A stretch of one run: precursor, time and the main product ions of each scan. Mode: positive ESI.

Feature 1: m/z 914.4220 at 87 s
[129.102 (182), 169.097 (170), 214.118 (149), 230.114 (1000), 244.093 (123), 272.124 (146), 285.155 (164), 297.156 (338), 301.151 (724), 315.166 (157), 325.150 (528), 343.161 (386), 368.156 (210), 396.188 (547), 398.130 (130), 414.198 (173), 439.194 (159), 469.203 (133), 470.187 (165), 487.214 (126), 497.199 (278), 515.209 (228), 541.226 (203), 558.252 (174), 568.236 (391), 569.256 (223), 586.246 (443), 586.284 (151), 596.268 (147), 614.277 (256), 639.309 (125), 640.293 (233), 657.320 (413), 667.303 (418), 685.315 (435), 768.349 (130)]

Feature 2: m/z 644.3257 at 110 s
[110.071 (34), 129.102 (42), 133.061 (85), 173.128 (60), 185.092 (120), 185.165 (47), 195.076 (105), 201.123 (96), 213.087 (96), 213.160 (50), 232.129 (76), 264.098 (81), 280.166 (42), 282.108 (1000), 283.112 (73), 298.176 (53), 300.119 (362), 301.122 (31), 367.197 (99), 377.182 (180), 385.208 (100), 395.192 (517), 396.196 (60), 413.203 (147), 484.277 (36), 512.271 (169), 513.274 (38), 530.218 (44), 531.222 (30)]

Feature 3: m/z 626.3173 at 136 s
[110.071 (52), 116.071 (111), 129.102 (64), 141.102 (62), 169.097 (95), 185.092 (112), 186.087 (95), 200.139 (116), 213.087 (222), 228.134 (169), 229.155 (290), 230.114 (49), 263.139 (75), 266.113 (148), 270.108 (78), 283.140 (183), 284.124 (309), 299.171 (72), 343.161 (62), 353.146 (95), 370.172 (96), 380.156 (168), 381.140 (231), 396.224 (252), 398.167 (1000), 399.171 (118), 466.229 (127), 483.221 (118), 483.257 (182), 494.224 (169), 511.216 (235), 511.251 (693), 512.254 (124), 519.229 (77), 529.227 (359), 530.230 (61)]

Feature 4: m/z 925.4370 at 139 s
[116.149 (17), 129.102 (19), 172.176 (15), 227.102 (24), 263.140 (39), 280.959 (18), 283.140 (20), 297.844 (16), 330.342 (16), 377.144 (18), 414.236 (20), 415.194 (20), 447.154 (21), 489.232 (26), 495.184 (27), 512.209 (181), 513.213 (18), 592.236 (36), 604.296 (25), 677.856 (19), 785.200 (19), 794.343 (25), 798.055 (21), 812.353 (95), 925.436 (1000)]

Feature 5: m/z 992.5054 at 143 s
[169.097 (34), 173.092 (94), 270.145 (1000), 271.148 (68), 284.124 (280), 300.155 (48), 355.162 (81), 357.177 (36), 369.213 (59), 397.209 (92), 408.187 (54), 422.239 (42), 426.198 (45), 440.250 (109), 450.234 (59), 454.230 (211), 468.245 (170), 494.261 (46), 511.287 (68), 521.234 (30), 521.269 (35), 525.267 (117), 539.282 (184), 581.292 (35), 705.356 (72), 723.364 (48), 992.506 (76)]

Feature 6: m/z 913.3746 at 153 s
[127.039 (215), 129.055 (78), 145.050 (124), 159.065 (195), 177.076 (1000), 178.079 (43)]

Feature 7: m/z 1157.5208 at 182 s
[169.097 (34), 256.144 (116), 266.114 (36), 283.140 (96), 284.124 (50), 284.139 (193), 341.161 (136), 368.229 (43), 380.157 (31), 381.140 (34), 396.224 (125), 398.167 (233), 410.182 (39), 428.192 (107), 466.229 (33), 483.255 (61), 494.224 (77), 497.212 (60), 511.251 (306), 515.224 (43), 550.224 (61), 590.279 (123), 591.277 (34), 611.258 (33), 612.242 (45), 629.266 (67), 630.252 (155), 647.278 (1000), 648.281 (109), 760.361 (69)]

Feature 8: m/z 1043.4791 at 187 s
[125.071 (77), 169.097 (43), 186.087 (41), 213.087 (59), 228.134 (75), 256.144 (217), 266.113 (46), 283.140 (188), 284.124 (123), 284.139 (567), 285.142 (39), 341.161 (162), 368.229 (63), 380.156 (57), 381.140 (100), 396.224 (218), 398.142 (45), 398.167 (463), 399.169 (58), 400.196 (36), 428.192 (195), 436.183 (87), 466.229 (68), 483.255 (113), 493.241 (39), 494.224 (123), 497.213 (45), 511.251 (567), 512.253 (94), 515.225 (153), 533.235 (1000), 534.237 (191), 608.303 (65), 646.318 (86), 777.354 (41), 938.435 (36)]

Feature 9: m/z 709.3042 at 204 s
[120.081 (1000), 121.084 (40), 159.076 (33), 187.071 (111), 205.097 (67), 223.107 (30), 227.066 (197), 235.108 (116), 243.134 (90), 245.077 (37), 263.103 (63), 320.124 (62), 334.140 (74), 346.139 (44), 364.150 (132), 374.135 (39), 392.145 (229), 431.156 (43), 449.166 (187)]

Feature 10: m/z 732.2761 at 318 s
[255.170 (150), 387.051 (222), 415.046 (99), 433.057 (692), 434.060 (109), 687.220 (1000), 688.223 (222)]

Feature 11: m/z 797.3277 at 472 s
[145.097 (30), 365.279 (44), 387.051 (500), 388.053 (39), 415.046 (100), 433.057 (1000), 434.060 (92), 537.487 (132), 797.329 (236)]

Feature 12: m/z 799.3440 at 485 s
[145.097 (32), 367.295 (40), 387.051 (530), 388.054 (48), 415.046 (87), 433.057 (1000), 434.059 (103), 799.345 (261)]

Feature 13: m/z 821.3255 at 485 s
[100.076 (11), 101.060 (10), 113.060 (9), 123.042 (23), 123.080 (12), 137.057 (12), 139.075 (7), 145.097 (27), 165.105 (7), 167.178 (7), 172.031 (7), 181.083 (9), 197.078 (10), 237.111 (8), 313.744 (10), 313.771 (8), 371.267 (18), 373.283 (40), 380.145 (17), 389.277 (56), 390.281 (8), 394.043 (9), 407.287 (14), 409.032 (9), 410.040 (8), 411.050 (11), 423.357 (12), 438.036 (9), 455.038 (186), 456.041 (30), 499.037 (7), 525.037 (7), 599.834 (7), 775.324 (11), 803.320 (15), 821.326 (1000)]

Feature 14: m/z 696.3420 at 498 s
[123.042 (35), 393.086 (40), 525.180 (289), 526.183 (47), 554.484 (196), 555.489 (67), 581.243 (1000), 582.246 (191), 637.305 (296), 638.309 (85)]

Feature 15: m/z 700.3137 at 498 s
[659.287 (1000), 660.291 (226), 700.314 (186)]

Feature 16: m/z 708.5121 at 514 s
[109.101 (46), 123.080 (46), 123.117 (42), 135.080 (36), 289.281 (30), 327.289 (69), 439.202 (31), 495.266 (689), 496.269 (101), 551.328 (1000), 552.333 (251), 566.521 (88), 567.497 (574), 567.539 (44), 568.502 (138), 584.573 (34), 607.391 (738), 608.395 (191), 663.453 (180)]

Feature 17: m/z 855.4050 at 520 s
[145.097 (34), 387.051 (599), 388.054 (42), 415.046 (113), 423.358 (36), 433.057 (1000), 434.060 (113), 855.407 (291)]

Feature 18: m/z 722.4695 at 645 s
[123.042 (19), 135.117 (7), 158.964 (12), 167.980 (140), 181.084 (8), 185.990 (42), 197.078 (7), 226.951 (30), 240.967 (10), 287.195 (12), 301.211 (18), 325.274 (7), 327.289 (7), 329.267 (6), 387.190 (7), 401.206 (65), 402.209 (10), 415.221 (32), 416.225 (6), 423.188 (12), 444.248 (18), 452.214 (9), 466.230 (90), 467.233 (12), 480.245 (33), 481.252 (6), 567.498 (82), 568.503 (16), 579.500 (8), 580.501 (83), 580.539 (13), 581.510 (103), 582.515 (13), 679.429 (51), 680.433 (9), 722.470 (1000)]

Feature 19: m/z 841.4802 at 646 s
[226.951 (169), 286.990 (1000), 287.994 (35), 305.000 (38), 362.925 (40), 722.470 (45), 841.480 (314)]

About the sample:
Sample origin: Streptomyces sp.
Acquired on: Q Exactive
Material: culture extract
Time: 14 days
Medium: ISP-2 agar
Extract: methanol
Method: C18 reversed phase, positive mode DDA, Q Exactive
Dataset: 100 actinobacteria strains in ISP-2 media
